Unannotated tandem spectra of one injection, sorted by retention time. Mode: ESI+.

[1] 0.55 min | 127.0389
127.0385 ... 1000; 84.9587 ... 427; 120.9790 ... 103; 102.9466 ... 46

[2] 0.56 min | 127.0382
127.0396 ... 1000; 84.9586 ... 553; 102.9657 ... 123; 124.9843 ... 82; 111.9933 ... 71; 120.9771 ... 71
125.0221 ... 68; 107.9956 ... 58; 98.9604 ... 52

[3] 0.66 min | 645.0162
645.0215 ... 1000; 413.9824 ... 494; 594.5419 ... 429; 293.1665 ... 364; 532.2581 ... 338; 548.5811 ... 338
325.2059 ... 325; 413.0920 ... 325; 497.7851 ... 299; 577.9680 ... 299; 494.9622 ... 286; 514.1761 ... 286
564.1353 ... 286; 198.9969 ... 273; 529.4552 ... 273; 340.8182 ... 260; 301.8174 ... 234; 352.9938 ... 221
362.9405 ... 221; 464.3011 ... 221; 536.8257 ... 221; 367.9915 ... 208; 416.7813 ... 208

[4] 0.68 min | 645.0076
437.3866 ... 1000; 645.0155 ... 931; 551.4133 ... 552; 285.2387 ... 517; 412.2142 ... 517; 547.8726 ... 482
504.8954 ... 465; 492.8802 ... 448; 415.9147 ... 431; 313.2008 ... 414; 471.9507 ... 414; 573.1453 ... 414
443.8263 ... 379; 547.8182 ... 362; 458.8467 ... 345; 290.9480 ... 327; 476.9032 ... 327; 534.9624 ... 327
445.1033 ... 310; 595.8084 ... 310; 585.1963 ... 276; 602.0201 ... 276

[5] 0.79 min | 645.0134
645.0176 ... 1000; 443.8723 ... 666; 429.8784 ... 616; 334.3716 ... 583; 324.0302 ... 567; 336.8872 ... 467
402.8389 ... 467; 561.8173 ... 467; 185.0400 ... 450; 468.1610 ... 450; 483.0952 ... 433; 563.7900 ... 433
597.7654 ... 433; 612.0674 ... 433; 415.4297 ... 400; 538.0933 ... 400; 370.8586 ... 383; 463.4551 ... 383
503.8448 ... 366; 565.0739 ... 366; 357.8000 ... 333; 626.4064 ... 333; 401.7262 ... 317; 412.3916 ... 317
437.9119 ... 317; 386.8672 ... 300; 414.2896 ... 300; 416.8109 ... 300; 422.6898 ... 267

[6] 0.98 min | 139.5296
111.9685 ... 1000; 106.0220 ... 651; 115.9668 ... 535; 114.0879 ... 465; 116.9375 ... 465; 91.9955 ... 395

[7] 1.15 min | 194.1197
194.1172 ... 1000; 135.0437 ... 229; 180.9675 ... 153; 191.0064 ... 104; 129.9519 ... 89; 84.9603 ... 80
176.0354 ... 70; 94.9793 ... 67; 140.9584 ... 67; 164.0262 ... 64; 144.0626 ... 61; 169.9701 ... 49

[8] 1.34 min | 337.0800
276.9564 ... 1000; 255.8856 ... 905; 279.1189 ... 762; 328.1087 ... 762; 178.9915 ... 714; 263.9718 ... 619
173.1272 ... 595; 253.9464 ... 595; 283.9493 ... 595; 307.9285 ... 476; 325.9973 ... 476; 331.2201 ... 476
205.0886 ... 429; 332.2179 ... 429; 335.2271 ... 429; 236.0601 ... 405; 231.9604 ... 381

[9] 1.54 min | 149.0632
105.0315 ... 1000; 131.0963 ... 393; 114.0919 ... 381; 84.9554 ... 357; 121.0263 ... 333; 122.0170 ... 297
125.9558 ... 286; 146.0299 ... 250; 130.0876 ... 238; 131.9286 ... 214; 132.0019 ... 214; 133.9924 ... 202

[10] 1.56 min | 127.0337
84.9598 ... 1000; 102.9686 ... 398; 110.9788 ... 167; 116.0001 ... 139; 82.0660 ... 125; 116.9641 ... 116
120.9727 ... 83; 102.9449 ... 74

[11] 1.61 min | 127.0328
84.9598 ... 1000; 102.9697 ... 417; 84.9405 ... 301; 108.0447 ... 177; 110.0113 ... 153; 111.9801 ... 116
88.0218 ... 108; 85.9635 ... 96; 109.0230 ... 84; 120.9779 ... 84; 112.9437 ... 64; 124.0109 ... 64

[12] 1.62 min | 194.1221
154.9757 ... 1000; 119.0045 ... 834; 148.1200 ... 834; 182.0047 ... 834; 175.1290 ... 722; 181.9514 ... 722
192.0915 ... 722; 135.0474 ... 695; 131.0339 ... 639; 132.0311 ... 639; 185.0062 ... 583; 186.0833 ... 556
186.9992 ... 445

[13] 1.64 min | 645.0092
645.0165 ... 1000; 469.9648 ... 850; 551.6107 ... 850; 230.9871 ... 825; 430.8203 ... 825; 481.8373 ... 775
454.4459 ... 675; 480.8134 ... 675; 467.7279 ... 650; 483.1696 ... 650; 561.9839 ... 650; 359.0123 ... 625
570.4365 ... 600; 259.9769 ... 575; 228.9911 ... 550; 481.8707 ... 550; 526.9056 ... 550; 545.5227 ... 525
458.7359 ... 500; 572.8394 ... 500; 496.8317 ... 475; 491.9291 ... 450; 562.9695 ... 450

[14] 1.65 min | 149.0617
149.0600 ... 1000; 105.0354 ... 308; 120.0266 ... 128; 122.0198 ... 128; 139.9784 ... 118; 80.9906 ... 114
121.0295 ... 93; 132.0054 ... 86; 84.9568 ... 80; 146.0316 ... 80; 132.1062 ... 66; 104.0073 ... 62

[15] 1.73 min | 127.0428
127.0388 ... 1000; 84.9583 ... 692; 102.9711 ... 189; 108.0414 ... 67; 109.0322 ... 59; 82.0641 ... 55

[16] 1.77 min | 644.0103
644.0150 ... 1000; 228.9102 ... 124; 145.0499 ... 114; 186.0430 ... 114; 346.9974 ... 107; 308.8759 ... 97
512.0930 ... 97; 572.9100 ... 97; 505.0275 ... 94; 509.3812 ... 90; 392.8157 ... 87; 476.0230 ... 87
490.0202 ... 87; 590.1946 ... 87; 555.4004 ... 80; 164.9820 ... 74; 275.9895 ... 74; 332.9171 ... 74
352.4149 ... 74; 361.0622 ... 74; 528.9254 ... 70; 568.7063 ... 70; 239.0521 ... 67; 389.0504 ... 67
516.1443 ... 67; 601.5134 ... 67; 450.9771 ... 64; 483.7615 ... 64; 570.7582 ... 64; 428.3133 ... 57
509.8007 ... 57; 241.9661 ... 53; 481.7422 ... 53; 513.4682 ... 53

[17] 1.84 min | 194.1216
135.0400 ... 1000; 172.9735 ... 411; 98.0961 ... 300; 160.0867 ... 300; 188.9756 ... 289; 155.9765 ... 278
84.9622 ... 267; 122.0919 ... 255; 102.9705 ... 244; 136.0464 ... 233; 191.8975 ... 233; 98.9844 ... 222
115.9812 ... 211; 118.9598 ... 211; 174.9715 ... 211; 171.9891 ... 178

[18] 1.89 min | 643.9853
546.3284 ... 1000; 409.1187 ... 942; 468.0161 ... 788; 528.8788 ... 654; 399.0480 ... 558; 523.0123 ... 538
536.9653 ... 538; 125.0351 ... 519; 468.9729 ... 500; 583.8344 ... 500; 454.9185 ... 481; 564.2863 ... 481
320.8117 ... 461; 399.8702 ... 442; 422.2417 ... 442; 558.7733 ... 442; 400.7995 ... 423; 424.9356 ... 404
600.4555 ... 404; 157.0478 ... 384; 269.1093 ... 384; 287.1051 ... 384; 575.4177 ... 384; 641.0981 ... 384
335.1603 ... 365; 466.8275 ... 365; 185.0417 ... 346; 329.8717 ... 346; 471.0490 ... 346; 585.1761 ... 346
609.9479 ... 346; 295.9080 ... 327; 398.7422 ... 327; 508.8375 ... 327; 565.0407 ... 327; 298.9843 ... 308

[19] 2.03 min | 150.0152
150.0129 ... 1000; 132.0071 ... 196; 128.0169 ... 141; 99.0078 ... 131; 122.0438 ... 96; 102.9748 ... 83
104.0088 ... 83; 105.9611 ... 80; 101.0010 ... 77; 138.9989 ... 77; 85.9644 ... 70; 103.9797 ... 67
122.0199 ... 67; 132.0757 ... 51; 146.0274 ... 51

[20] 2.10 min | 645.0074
497.9581 ... 1000; 618.5906 ... 530; 586.0490 ... 515; 605.5598 ... 515; 418.0722 ... 470; 580.1155 ... 470
425.8210 ... 455; 484.8393 ... 455; 571.2863 ... 455; 590.6303 ... 455; 640.9882 ... 455; 231.0992 ... 439
332.1054 ... 424; 422.2747 ... 424; 530.8824 ... 409; 372.8395 ... 394; 442.8035 ... 394; 443.2795 ... 394
504.1245 ... 394; 344.9706 ... 379; 441.9688 ... 379; 524.5081 ... 379; 211.9871 ... 364; 543.2038 ... 364
346.4241 ... 349; 370.9677 ... 349; 528.8208 ... 349; 510.1035 ... 333; 527.3502 ... 333; 615.5192 ... 333
447.1925 ... 318; 543.0368 ... 318; 334.8480 ... 303; 382.1230 ... 303; 384.0050 ... 303; 535.8234 ... 273

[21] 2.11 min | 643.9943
365.1342 ... 1000; 539.4993 ... 973; 590.4182 ... 973; 418.3652 ... 865; 540.8109 ... 865; 377.9133 ... 838
500.7418 ... 838; 478.9445 ... 811; 592.9901 ... 811; 535.6517 ... 784; 369.9189 ... 757; 510.2312 ... 757
523.8288 ... 730; 325.0124 ... 703; 490.9069 ... 703; 509.0641 ... 703; 540.9219 ... 703; 579.6546 ... 703
552.4489 ... 676; 565.2912 ... 676; 622.0739 ... 649; 517.7728 ... 622; 451.1775 ... 595; 474.8549 ... 595
477.8611 ... 595; 510.8511 ... 595; 524.9869 ... 595; 158.9713 ... 568; 286.8275 ... 568; 394.9421 ... 568
553.3770 ... 568; 585.8553 ... 568; 614.8744 ... 568; 362.1154 ... 541; 577.4651 ... 541; 591.3649 ... 541

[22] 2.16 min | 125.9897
84.9602 ... 1000; 102.9714 ... 353; 120.9804 ... 231; 97.0655 ... 88; 102.9383 ... 88; 113.0195 ... 81
99.0441 ... 72; 116.9625 ... 53

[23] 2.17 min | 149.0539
126.9935 ... 1000; 130.0059 ... 865; 131.9314 ... 784; 130.9627 ... 703; 114.0165 ... 649; 122.0176 ... 621
105.0369 ... 595; 105.9622 ... 487

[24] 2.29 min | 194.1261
135.0501 ... 1000; 182.0441 ... 830; 138.0341 ... 793; 96.0118 ... 660; 151.1033 ... 528; 170.9739 ... 528
118.9185 ... 491; 112.9001 ... 453; 161.0358 ... 453; 177.1040 ... 453; 171.0438 ... 415; 147.0231 ... 359
152.9836 ... 340; 188.9573 ... 340; 190.9661 ... 340

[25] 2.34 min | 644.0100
644.0070 ... 1000; 322.8713 ... 134; 475.3810 ... 121; 356.8806 ... 102; 151.0378 ... 96; 540.5047 ... 96
486.8635 ... 93; 640.9547 ... 93; 483.7838 ... 89; 526.8099 ... 89; 555.0836 ... 83; 339.2044 ... 80
431.4944 ... 80; 501.3547 ... 80; 267.9482 ... 77; 274.9851 ... 77; 477.2136 ... 77; 507.3699 ... 77
564.0420 ... 77; 598.9523 ... 73; 562.8721 ... 70; 331.1383 ... 67; 498.7551 ... 67; 534.2703 ... 67
603.0161 ... 67; 313.2058 ... 64; 536.5474 ... 64; 255.0809 ... 61; 538.8113 ... 61; 402.8253 ... 57
509.0161 ... 57; 532.8348 ... 57; 570.7842 ... 57; 485.0830 ... 54; 622.0313 ... 54; 266.9653 ... 51

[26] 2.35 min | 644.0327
442.0191 ... 1000; 574.9168 ... 907; 533.3572 ... 837; 498.4141 ... 767; 461.0024 ... 674; 559.1890 ... 651
244.0628 ... 628; 430.8431 ... 605; 427.8337 ... 581; 284.9980 ... 558; 355.7430 ... 558; 230.9641 ... 535
482.3629 ... 535; 512.8408 ... 535; 517.9581 ... 535; 534.8972 ... 535; 276.9958 ... 512; 364.8877 ... 512
308.8849 ... 488; 319.0420 ... 488; 529.9247 ... 488; 566.4453 ... 488; 487.8531 ... 465; 550.8572 ... 465
543.5137 ... 442; 586.9700 ... 442; 427.1910 ... 418; 622.0176 ... 418; 283.9380 ... 395; 504.7141 ... 395
416.8826 ... 372; 580.2617 ... 372; 615.4612 ... 372

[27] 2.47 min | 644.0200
644.0157 ... 1000; 583.9539 ... 134; 329.9968 ... 112; 443.1474 ... 109; 516.7845 ... 90; 553.8280 ... 90
552.9035 ... 87; 604.0097 ... 84; 611.8423 ... 81; 343.2128 ... 78; 446.9865 ... 78; 544.0202 ... 78
605.8676 ... 78; 480.5089 ... 75; 341.8586 ... 71; 452.9565 ... 71; 640.3423 ... 68; 261.0461 ... 65
362.8954 ... 65; 520.8569 ... 65; 560.4054 ... 65; 337.1003 ... 62; 543.1959 ... 62; 239.0989 ... 59
339.2263 ... 59; 478.0022 ... 59; 546.7881 ... 59; 547.5468 ... 59; 454.4506 ... 56; 412.8419 ... 53
480.9969 ... 53; 562.6168 ... 53; 639.3302 ... 53; 413.9156 ... 50; 525.4105 ... 50

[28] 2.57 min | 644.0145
644.0070 ... 1000; 296.9517 ... 104; 359.2518 ... 98; 572.7506 ... 98; 548.4747 ... 95; 597.7797 ... 89
515.6019 ... 86; 602.0334 ... 86; 388.9001 ... 83; 397.9388 ... 80; 199.0270 ... 77; 415.4090 ... 77
458.0892 ... 77; 372.4311 ... 74; 514.5682 ... 74; 312.9890 ... 71; 321.9531 ... 71; 507.8781 ... 71
542.4858 ... 71; 581.0002 ... 68; 460.8736 ... 65; 479.0380 ... 65; 278.8714 ... 62; 512.3653 ... 62
541.9153 ... 62; 606.4270 ... 62; 359.8165 ... 59; 373.1990 ... 59; 450.4205 ... 59; 514.3252 ... 59
613.1337 ... 59; 435.0666 ... 56; 486.8990 ... 56; 530.8016 ... 53; 563.5547 ... 53; 622.0446 ... 53

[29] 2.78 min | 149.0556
149.0584 ... 1000; 105.0319 ... 179; 139.0179 ... 157; 132.0112 ... 112; 126.0338 ... 109; 107.0256 ... 103
130.0849 ... 90; 104.0099 ... 58

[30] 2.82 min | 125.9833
84.9561 ... 1000; 102.9698 ... 608; 116.9791 ... 247; 112.0351 ... 86

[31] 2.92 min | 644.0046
644.0083 ... 1000; 453.1890 ... 87; 207.0172 ... 84; 587.5833 ... 84; 378.3435 ... 81; 466.7642 ... 81
641.5413 ... 81; 251.8272 ... 75; 623.9847 ... 75; 250.9339 ... 73; 433.4831 ... 73; 640.0575 ... 73
500.0441 ... 70; 538.8741 ... 70; 541.9577 ... 70; 329.8227 ... 67; 414.8757 ... 67; 457.8619 ... 67
549.9296 ... 64; 99.9886 ... 61; 337.1003 ... 61; 445.2293 ... 61; 513.0148 ... 61; 624.7153 ... 61
316.1441 ... 59; 325.1997 ... 59; 412.3476 ... 59; 419.4741 ... 59; 261.0719 ... 56; 440.0589 ... 56
467.6506 ... 56; 588.1700 ... 56; 388.1437 ... 53; 478.9956 ... 53; 506.8647 ... 53; 604.9279 ... 53

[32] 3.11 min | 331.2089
331.2114 ... 1000; 149.0560 ... 144; 329.1916 ... 144; 267.9254 ... 91; 192.0890 ... 70; 284.9865 ... 56
304.1892 ... 56; 328.0369 ... 55; 219.0218 ... 53; 253.0078 ... 48; 305.9846 ... 48; 125.0304 ... 44
150.0594 ... 44; 180.9031 ... 44; 191.0220 ... 44; 105.0446 ... 43; 249.0279 ... 39; 265.0863 ... 34
286.8914 ... 34; 189.0544 ... 32; 259.0458 ... 32; 191.0931 ... 31; 140.9133 ... 29; 175.0180 ... 29
232.9438 ... 29

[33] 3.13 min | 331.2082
331.2086 ... 1000; 149.0597 ... 118; 329.1953 ... 101; 278.1124 ... 35; 282.9781 ... 35; 287.0115 ... 27
181.1212 ... 26; 133.9252 ... 25; 292.9484 ... 25; 189.9831 ... 24; 291.9832 ... 24; 295.0407 ... 24
308.0164 ... 24; 309.0203 ... 24; 95.0448 ... 24; 233.0351 ... 23; 287.8028 ... 23; 254.0634 ... 22
275.0580 ... 22; 187.9742 ... 20; 196.9055 ... 20; 250.9429 ... 20; 259.9961 ... 20; 266.9045 ... 20
173.0882 ... 19; 105.0289 ... 19; 195.0242 ... 18; 198.9557 ... 18; 228.9375 ... 18; 118.0874 ... 17
302.8980 ... 16; 212.9946 ... 15; 270.2552 ... 15; 203.9667 ... 14; 163.0748 ... 13; 291.1096 ... 13

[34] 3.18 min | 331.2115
331.2096 ... 1000; 149.0580 ... 101; 150.0638 ... 54; 296.9168 ... 49; 137.0603 ... 44; 82.0557 ... 41
212.9528 ... 41; 315.1631 ... 41; 273.9769 ... 38; 300.0981 ... 37; 296.0839 ... 35; 166.9762 ... 34
303.1428 ... 34; 98.9861 ... 31; 144.9944 ... 31; 220.0203 ... 31; 314.9142 ... 31; 329.1898 ... 31
225.9286 ... 29; 284.8823 ... 28; 329.1522 ... 28; 194.0818 ... 26; 251.1330 ... 26; 292.0460 ... 26
239.9221 ... 25; 264.9981 ... 25

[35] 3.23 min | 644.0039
644.0100 ... 1000; 515.0506 ... 124; 622.0103 ... 111; 399.4715 ... 97; 423.9527 ... 89; 511.4852 ... 89
312.9126 ... 84; 335.0832 ... 84; 491.3703 ... 84; 297.3555 ... 81; 126.0303 ... 78; 568.9538 ... 78
387.0320 ... 76; 533.3912 ... 76; 571.8503 ... 76; 640.8117 ... 76; 226.9523 ... 73; 485.2990 ... 73
507.1119 ... 73; 392.4391 ... 70; 530.8779 ... 67; 279.0512 ... 65; 333.2371 ... 65; 387.7033 ... 65
420.9122 ... 65; 446.0261 ... 65; 514.9301 ... 65; 540.6317 ... 65; 641.3852 ... 65; 340.2246 ... 62
470.9199 ... 62; 369.0855 ... 59; 505.4700 ... 59; 242.1468 ... 57; 424.5020 ... 57; 563.5067 ... 57

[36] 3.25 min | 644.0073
644.0124 ... 1000; 149.0620 ... 130; 553.0179 ... 117; 580.6728 ... 101; 357.0963 ... 98; 541.5074 ... 98
569.9131 ... 98; 495.7571 ... 95; 502.9558 ... 95; 553.9958 ... 95; 338.0980 ... 89; 536.1036 ... 89
452.9159 ... 85; 499.0957 ... 85; 623.3593 ... 85; 126.0199 ... 82; 288.0806 ... 82; 403.0448 ... 82
498.4753 ... 79; 232.0815 ... 76; 337.9574 ... 76; 349.2302 ... 76; 422.8122 ... 76; 545.3939 ... 76
136.9193 ... 73; 196.0244 ... 73; 332.1874 ... 70; 424.7852 ... 70; 218.9781 ... 66; 220.0311 ... 66
499.7394 ... 66; 618.3176 ... 66; 519.0813 ... 63; 144.9599 ... 60; 401.0789 ... 60; 480.0334 ... 57

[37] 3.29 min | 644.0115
644.0081 ... 1000; 350.9533 ... 104; 521.4499 ... 104; 372.0127 ... 101; 435.4021 ... 98; 532.9382 ... 98
361.0167 ... 95; 508.5172 ... 95; 564.9601 ... 92; 210.9198 ... 86; 340.1074 ... 83; 299.0736 ... 80
520.5172 ... 80; 542.5533 ... 80; 551.0104 ... 80; 571.2149 ... 77; 583.0339 ... 77; 641.0072 ... 77
392.9729 ... 71; 517.6636 ... 71; 542.2153 ... 71; 559.4708 ... 71; 333.8526 ... 68; 403.9896 ... 68
563.0255 ... 68; 621.6891 ... 68; 196.1406 ... 64; 244.1647 ... 64; 398.2303 ... 64; 524.0004 ... 64
560.9950 ... 64; 224.1659 ... 61; 335.0878 ... 61; 468.9995 ... 61; 562.9460 ... 61; 607.0493 ... 61

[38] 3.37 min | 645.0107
445.9092 ... 1000; 374.9488 ... 971; 483.1617 ... 971; 489.9347 ... 886; 645.0036 ... 829; 229.9545 ... 800
211.8987 ... 743; 565.8882 ... 743; 605.9705 ... 743; 619.6177 ... 743; 200.9147 ... 714; 228.9056 ... 714
528.6151 ... 714; 566.6320 ... 714; 521.3752 ... 686; 582.1609 ... 686; 346.8490 ... 657; 596.9090 ... 657
611.9343 ... 657; 447.1564 ... 628; 487.4460 ... 628; 381.0199 ... 600; 423.7846 ... 600; 359.8940 ... 571
454.8416 ... 571; 520.9720 ... 571; 556.9302 ... 571; 626.9726 ... 571; 297.0986 ... 543; 541.2050 ... 543
124.0127 ... 514; 542.1001 ... 514; 547.8316 ... 514; 642.2982 ... 514; 509.8593 ... 457; 540.0071 ... 457

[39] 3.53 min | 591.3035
343.1651 ... 1000; 344.1669 ... 359; 164.0642 ... 170; 429.1036 ... 105; 490.8502 ... 105; 211.1220 ... 97
478.0306 ... 97; 467.2501 ... 95; 529.9108 ... 95; 449.8850 ... 86; 223.1142 ... 81; 228.0268 ... 81
342.2986 ... 81; 495.3626 ... 81; 511.5306 ... 78; 495.0000 ... 76; 589.3071 ... 76; 388.3156 ... 73
155.9278 ... 70; 311.1098 ... 70; 424.9012 ... 70; 445.4788 ... 70; 559.0054 ... 70; 194.9816 ... 68
403.0331 ... 68; 222.9725 ... 65; 227.9388 ... 65; 476.8318 ... 65; 495.1006 ... 65; 301.1464 ... 62
337.1026 ... 59; 348.8437 ... 59; 538.5903 ... 59; 338.8538 ... 57; 186.0194 ... 51; 274.1267 ... 51

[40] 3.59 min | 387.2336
387.2372 ... 1000; 237.9826 ... 243; 290.9979 ... 202; 262.1584 ... 191; 312.9838 ... 191; 376.0416 ... 191
112.9893 ... 185; 256.9190 ... 185; 286.1142 ... 179; 378.0441 ... 173; 269.9699 ... 162; 331.1590 ... 162
125.0584 ... 156; 157.0793 ... 156; 359.0309 ... 156; 370.4230 ... 156; 137.0591 ... 145; 233.0903 ... 145
304.9949 ... 145; 323.9702 ... 145; 181.0147 ... 139; 340.0046 ... 139; 122.0259 ... 133; 157.0242 ... 133
303.1960 ... 133; 194.1098 ... 127; 368.0058 ... 127; 89.0533 ... 121; 276.8875 ... 121; 303.8669 ... 121
331.2136 ... 121; 195.0324 ... 104; 257.0703 ... 104; 286.1710 ... 104; 299.2281 ... 104; 362.8853 ... 104

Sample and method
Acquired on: impact
This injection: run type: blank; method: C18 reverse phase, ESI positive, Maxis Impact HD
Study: Malawi Legume Study
